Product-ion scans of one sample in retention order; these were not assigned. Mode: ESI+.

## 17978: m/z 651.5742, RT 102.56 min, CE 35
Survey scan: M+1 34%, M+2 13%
578.564 100.0;
577.631 87.5;
369.264 49.8;
634.602 26.4;
351.425 22.2;
596.396 20.5;
585.222 16.2;
595.319 15.6;
582.308 15.1;
616.768 14.5;
370.195 12.0;
370.823 10.4;
618.243 9.3;
603.445 9.0;
310.278 9.0;
343.095 6.5;
292.188 6.3;
311.152 5.6;
317.382 4.9;
327.383 4.7;
324.293 4.6;
621.237 4.2;
614.511 4.1;
437.208 3.9;
633.952 3.9;
610.935 3.7;
572.255 3.5;
599.883 3.4

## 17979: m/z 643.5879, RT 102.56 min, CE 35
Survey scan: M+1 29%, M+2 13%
626.007 100.0;
531.587 80.4;
578.624 65.7;
566.769 59.7;
576.104 53.6;
529.768 48.4;
534.220 47.4;
279.764 42.4;
343.368 42.3;
433.935 39.6;
612.688 37.6;
300.972 36.9;
569.502 36.2;
580.494 30.7;
625.065 30.0;
510.061 28.7;
538.307 27.4;
286.710 26.0;
288.278 18.7;
255.272 18.2;
573.177 17.5;
462.998 15.6;
216.088 13.0;
577.049 12.9;
371.933 9.1

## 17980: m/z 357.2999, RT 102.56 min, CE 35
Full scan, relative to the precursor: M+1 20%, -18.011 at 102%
339.319 100.0;
265.212 55.3;
283.242 28.0;
247.249 16.5;
305.738 3.5

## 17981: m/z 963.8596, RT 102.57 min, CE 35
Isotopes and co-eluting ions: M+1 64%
626.497 100.0;
627.596 88.1;
625.435 46.5;
643.935 18.6;
644.921 17.0;
891.917 12.8;
890.998 9.1;
666.003 8.8;
643.080 8.7;
667.144 7.5;
374.195 6.9;
431.207 4.6;
430.319 4.3;
375.121 3.4;
642.332 3.1

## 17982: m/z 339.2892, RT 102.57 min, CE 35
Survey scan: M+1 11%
265.272 100.0;
247.192 57.7;
321.215 55.1;
149.071 38.3;
135.072 32.0;
121.018 30.0;
109.076 22.9;
163.164 13.9;
153.143 12.3;
107.057 12.2;
177.204 11.6;
111.065 8.7;
165.136 7.8;
190.982 7.2;
209.077 6.6;
322.281 6.1;
167.159 5.9;
181.214 5.2;
139.106 4.9;
151.103 4.3;
205.114 4.2;
156.912 4.0;
195.238 3.9;
245.228 3.8;
125.124 3.7;
285.231 3.7;
123.095 3.6;
269.257 3.5

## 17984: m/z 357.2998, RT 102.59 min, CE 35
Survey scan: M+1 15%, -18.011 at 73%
339.310 100.0;
265.259 76.0;
283.127 33.6;
247.273 22.2

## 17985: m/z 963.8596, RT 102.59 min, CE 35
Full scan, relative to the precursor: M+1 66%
626.488 100.0;
627.531 86.8;
625.570 34.9;
644.045 18.9;
644.967 18.9;
891.977 15.0;
643.125 11.6;
666.994 6.3;
430.360 6.2;
950.043 5.6;
890.952 5.2;
373.305 4.3;
668.193 4.2;
645.577 3.5;
947.598 3.4

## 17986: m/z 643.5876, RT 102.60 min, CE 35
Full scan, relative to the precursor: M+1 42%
625.821 100.0;
612.401 25.8;
508.147 18.6;
409.364 16.1;
607.245 11.7;
433.226 11.4;
443.438 10.8;
491.920 10.2;
573.259 9.3;
464.424 8.7;
599.662 8.5;
510.274 8.5;
541.145 7.9;
390.303 7.5;
372.928 7.4;
554.666 7.4;
561.705 7.1;
600.433 7.1;
404.328 6.8;
374.215 6.5;
565.239 6.2;
281.241 6.1;
587.279 5.9;
377.315 5.5;
324.121 5.5;
635.714 5.1;
627.550 5.0;
287.122 5.0

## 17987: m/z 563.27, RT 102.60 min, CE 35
504.383 100.0;
545.415 44.5;
505.447 36.7;
503.393 26.2;
490.370 23.4;
546.404 15.3;
491.400 15.3;
548.333 9.7;
485.386 8.8;
489.308 4.6;
431.326 4.5;
445.667 4.4;
473.424 3.7

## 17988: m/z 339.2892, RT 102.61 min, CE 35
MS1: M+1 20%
265.255 100.0;
321.309 57.1;
135.097 45.1;
121.064 31.7;
149.086 22.9;
109.041 22.6;
177.076 22.3;
165.015 14.2;
209.202 13.7;
191.037 12.3;
136.948 10.9;
163.094 10.4;
150.889 9.4;
122.972 8.6;
181.050 8.2;
322.150 7.7;
195.081 5.7;
297.307 5.5;
283.269 5.4;
279.280 4.8;
111.077 4.5;
139.137 4.5;
304.191 4.4;
171.071 4.0;
293.168 4.0;
125.168 3.8;
199.192 3.4

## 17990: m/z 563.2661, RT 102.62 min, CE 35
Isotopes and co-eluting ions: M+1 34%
504.390 100.0;
545.357 60.7;
505.404 45.9;
503.478 38.4;
490.360 26.8;
546.382 16.0;
491.447 10.4;
489.363 6.5;
548.380 6.1;
485.586 4.3;
486.487 3.3;
445.445 3.3;
431.265 3.2;
473.459 3.1

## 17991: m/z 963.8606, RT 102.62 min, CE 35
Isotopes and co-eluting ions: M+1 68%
626.583 100.0;
627.558 97.9;
625.700 45.9;
645.305 18.9;
643.933 18.4;
668.049 12.9;
891.963 12.1;
431.424 10.8;
890.880 10.8;
429.453 10.5;
947.835 7.1;
916.697 5.2;
374.292 5.0;
430.252 4.9;
642.837 4.1;
401.134 3.9;
695.610 3.9;
373.297 3.9;
697.821 3.5;
449.275 3.4;
876.588 3.3;
890.009 3.3;
572.352 3.2

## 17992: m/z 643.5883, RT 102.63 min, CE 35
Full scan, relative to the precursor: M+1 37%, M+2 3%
612.440 100.0;
626.241 88.8;
625.533 56.1;
573.413 32.0;
607.694 29.5;
434.140 28.2;
568.277 22.3;
242.021 15.2;
244.011 14.3;
287.146 13.7;
372.146 13.4;
374.283 12.5;
608.313 12.4;
389.367 11.9;
418.046 11.7;
476.561 10.3;
490.953 9.6;
393.327 9.4;
567.430 9.2;
597.516 8.7;
508.102 8.2;
639.627 7.7;
599.553 7.6;
337.322 7.6;
356.338 7.3;
288.063 7.3;
245.035 7.1;
550.493 6.9

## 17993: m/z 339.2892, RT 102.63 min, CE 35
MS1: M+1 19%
265.255 100.0;
247.270 61.9;
135.108 44.4;
121.070 32.5;
321.093 29.2;
177.173 27.4;
149.042 22.9;
108.879 14.9;
163.187 13.5;
167.147 12.5;
321.889 8.7;
295.198 8.6;
110.970 8.5;
215.059 8.4;
125.031 8.3;
153.054 8.1;
204.981 7.6;
150.968 7.4;
187.183 6.9;
303.334 6.0;
279.824 5.6;
283.049 5.1;
289.989 5.0;
107.063 5.0;
114.975 5.0;
221.169 4.1;
123.156 3.2

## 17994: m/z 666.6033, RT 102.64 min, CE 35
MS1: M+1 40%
649.697 100.0;
439.461 93.2;
329.341 76.0;
648.932 67.1;
621.598 21.2;
639.864 20.5;
389.322 18.1;
541.578 17.0;
623.534 16.8;
457.039 14.3;
513.264 12.3;
618.440 10.7;
551.206 10.6;
477.398 9.8;
403.419 9.2;
327.301 8.1;
494.951 8.1;
600.571 8.1;
561.459 7.4;
637.731 7.3;
364.057 6.7;
485.169 6.5;
507.892 5.9;
651.325 5.7;
549.390 5.6;
497.543 5.4;
548.417 5.1;
619.059 4.7

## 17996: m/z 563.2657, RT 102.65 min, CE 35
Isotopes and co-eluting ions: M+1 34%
504.399 100.0;
545.401 39.7;
505.429 30.8;
503.398 21.8;
546.381 15.6;
490.379 15.1;
491.393 9.9;
548.382 6.0;
485.309 4.9;
445.335 4.2;
431.302 4.1;
489.451 3.2

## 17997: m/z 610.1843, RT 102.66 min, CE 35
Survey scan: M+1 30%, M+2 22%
356.085 100.0;
355.074 98.1;
357.081 83.1;
267.032 23.6;
595.198 12.7;
268.110 12.6;
269.093 11.4;
281.061 10.2;
282.206 7.7;
594.282 6.9;
372.045 6.3;
220.961 6.2;
371.139 5.3;
373.032 4.9;
490.931 4.8;
416.252 4.7;
578.443 4.5;
283.175 4.3;
593.332 3.6;
488.743 3.4;
284.939 3.3;
285.956 3.1

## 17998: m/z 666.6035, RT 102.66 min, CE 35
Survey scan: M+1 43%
649.693 100.0;
457.185 89.3;
648.685 87.8;
467.434 80.7;
439.409 79.4;
328.397 50.1;
329.346 48.6;
485.123 41.4;
389.277 28.8;
610.789 27.4;
597.677 22.5;
461.413 21.6;
541.223 20.8;
621.143 19.9;
637.395 19.7;
513.293 18.7;
345.194 17.3;
231.015 16.9;
506.988 15.9;
611.586 12.3;
523.706 12.2;
543.398 12.1;
639.553 11.0;
327.352 10.4;
636.589 10.3;
344.220 10.1;
591.594 9.8;
311.275 9.7

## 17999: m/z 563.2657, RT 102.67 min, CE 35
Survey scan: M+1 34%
505.379 100.0;
504.405 61.1;
546.402 42.0;
545.364 33.7;
491.468 21.9;
490.316 15.5;
503.405 14.2;
506.363 14.0;
549.486 8.3;
492.519 7.2;
547.460 7.1;
486.468 4.5;
474.311 4.1;
485.377 3.7;
473.317 3.4;
548.277 3.0

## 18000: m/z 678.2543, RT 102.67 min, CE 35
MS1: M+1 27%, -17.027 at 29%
661.286 100.0;
660.613 14.5;
589.030 11.3

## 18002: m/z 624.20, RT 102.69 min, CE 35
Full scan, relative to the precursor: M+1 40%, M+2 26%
355.137 100.0;
605.525 73.9;
542.140 40.2;
372.764 32.9;
477.178 31.1;
509.961 24.5;
564.544 23.9;
588.133 23.8;
365.038 23.4;
606.397 21.6;
277.286 18.8;
433.297 18.7;
595.605 14.9;
552.569 13.8;
345.281 13.5;
308.137 12.3;
592.327 11.5;
328.171 7.7;
404.814 7.6;
285.272 7.3;
539.778 7.1;
392.305 6.6;
293.123 6.6;
479.380 6.6;
311.287 4.9

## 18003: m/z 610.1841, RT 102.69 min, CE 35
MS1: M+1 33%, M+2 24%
356.094 100.0;
355.051 89.4;
357.210 78.2;
266.988 19.5;
269.095 15.1;
595.197 13.2;
281.116 12.8;
268.028 8.4;
282.118 7.7;
283.128 6.8;
372.157 6.5;
577.975 6.0;
371.050 5.9;
373.146 5.0;
593.681 4.5;
284.909 4.3;
579.070 4.2;
221.030 4.0

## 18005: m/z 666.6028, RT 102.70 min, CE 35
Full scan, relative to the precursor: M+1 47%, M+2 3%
439.375 100.0;
467.137 56.2;
650.133 34.3;
649.283 30.4;
618.498 25.8;
623.544 23.6;
484.871 19.0;
399.055 18.4;
480.853 16.3;
311.345 16.2;
467.780 15.4;
371.445 13.8;
621.843 12.6;
320.936 11.7;
635.782 11.6;
327.257 11.5;
389.309 11.2;
315.823 10.8;
369.375 10.5;
455.314 10.5;
611.814 10.4;
591.545 10.3;
515.779 10.2;
541.503 9.8;
451.810 9.7;
342.053 9.1;
647.651 9.0;
457.232 9.0

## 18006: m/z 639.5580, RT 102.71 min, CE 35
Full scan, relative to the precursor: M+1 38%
327.331 100.0;
621.589 43.7;
389.282 39.9;
407.079 23.7;
620.704 12.7;
475.550 10.5;
369.154 10.0;
328.378 9.5;
495.771 9.1;
308.677 9.0;
430.271 8.8;
535.393 7.5;
353.326 7.3;
233.245 6.8;
487.254 6.8;
623.234 6.7;
311.275 6.6;
553.924 6.3;
397.325 6.2;
560.555 5.9;
423.429 5.6;
597.756 5.5;
227.177 5.2;
325.372 5.2;
205.036 4.8;
606.437 4.0;
483.228 3.7;
579.491 3.6

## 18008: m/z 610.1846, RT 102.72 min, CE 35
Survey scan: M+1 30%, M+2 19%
355.066 100.0;
356.117 37.5;
267.076 10.8;
281.160 8.0;
371.059 6.8;
268.063 5.0;
592.649 3.5;
221.069 3.4

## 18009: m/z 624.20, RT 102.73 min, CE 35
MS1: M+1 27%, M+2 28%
355.134 100.0;
605.821 46.9;
542.304 38.7;
384.780 29.5;
554.468 18.7;
321.329 17.7;
279.083 16.3;
406.174 16.1;
563.690 15.5;
303.276 14.8;
494.508 13.3;
593.375 12.5;
588.926 12.4;
315.309 12.1;
339.320 12.1;
451.508 11.9;
311.328 10.6;
567.637 10.6;
587.784 10.5;
606.512 10.2;
423.892 10.1;
564.582 9.8;
556.319 9.8;
525.822 8.7;
443.333 7.7;
265.054 7.5;
221.129 7.5;
574.438 6.8

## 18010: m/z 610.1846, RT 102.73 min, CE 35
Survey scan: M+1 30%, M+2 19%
355.157 100.0;
357.095 91.2;
356.116 86.2;
595.201 20.3;
267.109 18.4;
269.050 10.9;
371.160 10.1;
281.052 9.3;
283.167 7.1;
282.119 6.8;
372.068 6.5;
593.426 6.2;
267.972 5.7;
221.107 5.4;
491.015 4.5;
578.182 3.8;
251.245 3.7;
567.170 3.2

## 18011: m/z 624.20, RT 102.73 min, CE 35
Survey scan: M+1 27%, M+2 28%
373.244 100.0;
374.307 54.7;
551.627 54.2;
577.452 36.7;
552.524 31.3;
369.245 21.9;
595.078 19.5;
569.402 16.8;
351.262 15.8;
391.895 15.5;
568.688 14.4;
608.276 12.4;
607.519 11.8;
570.527 9.4;
414.115 9.0;
311.155 9.0;
270.913 8.7;
443.255 7.2;
558.586 6.4;
588.972 6.1;
547.872 6.0;
447.136 5.8;
213.163 5.1;
357.175 4.9;
255.285 4.3;
307.088 4.3;
538.640 4.0;
356.111 4.0

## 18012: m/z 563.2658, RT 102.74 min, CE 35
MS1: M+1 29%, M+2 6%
505.332 100.0;
504.360 46.8;
546.419 40.3;
491.448 18.4;
545.395 18.0;
506.490 12.3;
547.324 10.3;
492.489 8.9;
503.499 6.1;
475.425 3.5;
486.491 3.4;
549.582 3.0;
474.487 3.0;
473.553 3.0

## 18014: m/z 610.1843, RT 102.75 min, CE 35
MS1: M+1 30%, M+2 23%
355.061 100.0;
356.144 59.1;
267.088 17.2;
281.147 8.9;
282.235 7.5;
268.049 6.4;
221.074 4.6;
371.062 3.8;
372.015 3.3

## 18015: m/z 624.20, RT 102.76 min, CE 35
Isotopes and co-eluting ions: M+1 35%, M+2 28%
355.107 100.0;
605.651 41.0;
433.120 23.5;
606.786 22.3;
544.612 22.2;
542.577 20.6;
529.485 20.5;
315.329 18.4;
556.283 17.0;
578.616 15.9;
468.720 13.4;
371.405 13.2;
522.105 13.1;
547.186 11.4;
311.208 10.9;
389.887 9.9;
298.005 8.6;
368.290 8.4;
575.369 7.8;
550.865 7.5;
493.385 7.1;
521.178 6.9;
301.185 6.9;
580.618 6.9;
587.416 6.3;
511.505 6.0;
372.303 5.8;
535.547 5.7

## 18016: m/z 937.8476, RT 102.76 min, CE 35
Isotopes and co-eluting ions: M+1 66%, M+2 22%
625.523 100.0;
642.862 14.6;
863.925 7.9;
373.322 3.9;
429.411 3.5;
665.239 3.0

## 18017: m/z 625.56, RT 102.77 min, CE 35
551.606 100.0;
373.394 46.7;
569.333 36.3;
369.386 35.0;
390.999 30.2;
356.089 26.2;
389.423 20.5;
351.305 20.5;
591.096 19.8;
565.607 8.0;
571.486 7.1;
589.788 6.8;
606.442 6.1;
371.449 6.1;
557.345 6.1;
315.384 5.8;
577.945 5.7;
607.963 5.6;
558.581 5.5;
355.032 5.5;
287.055 5.2;
293.240 5.0;
263.173 4.9;
575.179 4.4;
236.975 4.4;
299.111 4.2;
589.118 3.6;
375.187 3.3

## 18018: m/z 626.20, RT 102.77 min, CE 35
373.165 100.0;
551.535 74.7;
569.328 58.3;
369.281 37.5;
552.597 23.0;
351.342 20.4;
390.904 19.3;
371.217 18.4;
607.700 15.7;
570.379 14.7;
359.022 14.5;
414.472 13.7;
608.563 11.7;
563.535 11.2;
374.315 10.8;
433.290 7.7;
389.433 7.6;
461.400 7.5;
591.051 7.5;
437.444 7.0;
577.139 6.5;
356.276 6.3;
227.175 6.2;
392.476 5.9;
365.657 5.7;
597.834 5.2;
264.881 5.0;
262.877 5.0

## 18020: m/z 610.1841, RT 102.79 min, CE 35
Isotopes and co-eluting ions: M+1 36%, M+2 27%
355.172 100.0;
267.028 15.2;
281.096 7.0;
221.109 5.3;
371.034 4.8;
415.189 3.5

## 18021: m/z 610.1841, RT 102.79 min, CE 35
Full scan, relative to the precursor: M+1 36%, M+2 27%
355.078 100.0;
356.099 37.8;
267.076 12.5;
281.208 7.9;
371.050 6.5;
268.115 5.2;
221.077 3.3;
592.496 3.2

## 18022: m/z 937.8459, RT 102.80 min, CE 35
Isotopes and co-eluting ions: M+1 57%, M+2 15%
625.497 100.0;
642.785 17.8;
863.870 12.5;
373.160 7.9;
429.354 4.1

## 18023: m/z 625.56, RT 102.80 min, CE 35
551.616 100.0;
373.266 89.0;
569.160 56.7;
369.398 49.6;
607.303 17.1;
391.325 16.4;
351.367 12.8;
281.130 10.2;
558.350 9.9;
359.297 9.8;
310.836 8.9;
355.999 8.2;
568.105 7.4;
432.901 6.8;
414.115 5.8;
574.953 5.3;
553.395 4.6;
198.953 4.6;
593.278 4.2;
326.964 3.8;
367.438 3.7;
590.270 3.5;
497.527 3.3;
492.230 3.1

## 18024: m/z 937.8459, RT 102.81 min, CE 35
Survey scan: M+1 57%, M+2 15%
625.421 100.0;
626.426 87.1;
864.844 16.5;
642.797 15.4;
373.365 10.9;
643.580 9.5;
644.288 8.4;
429.270 7.6;
863.920 6.1;
430.397 3.6;
431.278 3.3;
374.217 3.1

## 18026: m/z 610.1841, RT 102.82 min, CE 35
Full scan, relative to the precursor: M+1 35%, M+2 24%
355.173 100.0;
267.105 15.4;
281.162 9.5

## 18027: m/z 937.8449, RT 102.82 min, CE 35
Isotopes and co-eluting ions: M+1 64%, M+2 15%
625.548 100.0;
643.108 16.9;
863.953 11.9;
429.361 8.7;
373.269 8.0;
666.096 3.8

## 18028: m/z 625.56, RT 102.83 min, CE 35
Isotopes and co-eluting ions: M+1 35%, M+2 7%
551.626 100.0;
373.210 59.3;
568.885 51.7;
369.326 27.1;
351.174 17.6;
607.625 16.2;
569.501 16.1;
356.010 9.8;
591.586 8.1;
390.656 6.6;
391.397 5.4;
515.782 5.3;
354.879 5.2;
606.577 5.1;
392.980 3.9;
478.342 3.9;
371.386 3.8;
403.335 3.6;
544.303 3.5;
241.064 3.5;
451.499 3.4;
309.344 3.3;
238.987 3.1

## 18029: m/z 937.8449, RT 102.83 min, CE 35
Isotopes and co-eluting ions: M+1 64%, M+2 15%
625.603 100.0;
626.604 97.6;
644.022 23.2;
865.122 13.9;
642.961 12.8;
864.285 12.5;
373.126 7.4;
663.558 6.5;
342.152 5.2;
895.472 4.6;
470.053 3.6;
921.644 3.2;
587.618 3.1

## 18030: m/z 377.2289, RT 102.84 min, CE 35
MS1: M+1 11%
156.020 100.0

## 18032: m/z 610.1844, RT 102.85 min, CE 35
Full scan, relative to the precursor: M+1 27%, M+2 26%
355.128 100.0;
267.047 17.3;
281.069 7.8;
371.055 5.9;
576.952 4.9;
591.595 4.6;
221.031 3.1

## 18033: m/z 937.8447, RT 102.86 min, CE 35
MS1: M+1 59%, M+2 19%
625.521 100.0;
626.469 75.0;
864.919 14.3;
863.943 12.5;
643.204 11.9;
644.045 11.7;
429.294 5.9;
666.953 5.4;
373.012 5.3;
430.272 4.9;
374.297 4.8;
371.055 3.7;
667.785 3.6

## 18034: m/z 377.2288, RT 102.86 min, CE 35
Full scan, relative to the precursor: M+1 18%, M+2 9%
156.044 100.0

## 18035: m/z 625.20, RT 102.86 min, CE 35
551.634 100.0;
373.242 87.3;
569.235 27.3;
369.299 26.0;
355.065 20.3;
391.075 14.8;
351.181 13.2;
568.567 13.2;
371.175 8.9;
606.509 7.9;
607.541 7.3;
368.345 4.6;
590.535 4.2;
291.233 4.1;
367.425 3.9;
311.348 3.6;
449.545 3.5;
316.376 3.3;
405.219 3.2;
507.279 3.1;
356.081 3.1

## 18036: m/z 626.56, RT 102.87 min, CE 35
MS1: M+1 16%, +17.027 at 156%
551.565 100.0;
552.688 62.9;
369.324 42.9;
570.115 26.1;
351.259 23.6;
569.107 23.6;
595.283 22.4;
608.688 14.0;
374.264 10.7;
311.322 7.4;
609.454 7.2;
269.009 7.1;
599.690 6.3;
373.276 5.8;
329.065 5.0;
352.378 4.4;
278.830 4.1;
355.910 3.9;
586.800 3.9;
402.832 3.9;
590.919 3.7;
390.367 3.6;
251.210 3.5;
491.476 3.5;
528.096 3.4;
254.301 3.4;
577.598 3.3

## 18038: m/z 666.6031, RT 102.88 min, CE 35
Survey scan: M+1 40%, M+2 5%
648.062 100.0;
635.258 67.2;
648.930 49.7;
617.643 47.8;
610.410 39.2;
491.519 36.4;
553.234 25.1;
541.465 21.8;
585.951 18.5;
621.759 17.4;
596.148 17.4;
306.964 15.8;
606.822 15.3;
583.381 14.1;
284.690 12.0;
311.239 10.4;
454.450 10.3;
400.300 10.2;
414.740 10.0;
515.852 9.0;
523.712 8.1;
442.498 8.0;
567.735 7.8;
628.421 7.4;
374.405 7.4;
554.810 7.2;
649.710 6.5;
544.358 6.3

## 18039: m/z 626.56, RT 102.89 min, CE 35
551.592 100.0;
373.252 62.1;
552.558 59.4;
369.294 50.3;
374.295 31.7;
570.175 29.5;
569.448 24.4;
370.372 19.3;
568.823 19.2;
595.289 16.3;
391.156 8.8;
311.321 8.8;
608.462 8.1;
590.850 7.8;
355.200 7.0;
410.144 6.5;
327.704 6.5;
391.914 5.7;
234.919 4.7;
415.027 4.7;
610.046 4.5;
295.168 4.4;
571.198 4.2;
192.076 3.9;
239.114 3.8;
310.345 3.4;
413.950 3.3;
269.142 3.2

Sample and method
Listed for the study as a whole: food metagenome, blank sample
Instrument: LTQ-FT (Thermo Fisher Scientific)
Sample: food: Liquid milk; organism: food metagenome
Dataset: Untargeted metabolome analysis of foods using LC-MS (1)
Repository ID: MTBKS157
